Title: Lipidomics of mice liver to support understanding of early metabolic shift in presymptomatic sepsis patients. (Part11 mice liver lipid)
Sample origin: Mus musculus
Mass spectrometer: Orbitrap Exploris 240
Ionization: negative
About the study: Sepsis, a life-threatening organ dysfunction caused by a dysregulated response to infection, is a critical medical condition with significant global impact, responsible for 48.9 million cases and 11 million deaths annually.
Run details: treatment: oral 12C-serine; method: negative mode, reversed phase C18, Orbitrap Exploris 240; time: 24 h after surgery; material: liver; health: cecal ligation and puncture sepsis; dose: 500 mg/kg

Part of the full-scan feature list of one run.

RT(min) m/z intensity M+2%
0.68 257.819 5.5e4 -
0.69 533.312 2.3e5 -
0.69 207.837 9.7e4 -
0.69 205.840 9.1e4 -
0.69 215.868 8.9e4 -
0.70 403.946 2.2e5 49
0.70 321.059 1.2e5 -
0.70 413.975 9.1e4 -
0.71 267.002 2.0e5 -
0.71 304.958 1.4e5 -
0.71 221.842 1.4e5 -
0.71 261.070 1.2e5 -
0.71 400.859 6.9e4 -
0.71 255.822 5.5e4 -
0.72 230.766 6.6e4 -
0.73 616.839 1.2e5 -
0.73 486.882 1.1e5 -
0.73 654.808 1.0e5 -
0.74 529.166 2.8e5 -
0.74 576.038 2.8e5 -
0.74 381.950 2.5e5 -
0.74 339.056 2.4e5 -
0.74 538.062 2.2e5 -
0.74 378.951 2.1e5 -
0.74 574.039 2.1e5 -
0.74 488.237 2.0e5 -
0.74 677.222 1.9e5 -
0.74 418.894 1.8e5 -
0.74 386.951 1.7e5 -
0.74 399.944 1.7e5 -
0.74 378.857 1.4e5 -
0.74 421.226 1.3e5 -
0.74 576.802 1.1e5 -
0.74 564.829 1.1e5 -
0.74 508.815 1.1e5 -
0.74 370.044 1.0e5 -
0.74 499.307 9.4e4 -
0.74 451.969 9.3e4 -
0.74 768.791 7.7e4 -
0.74 462.818 6.6e4 -
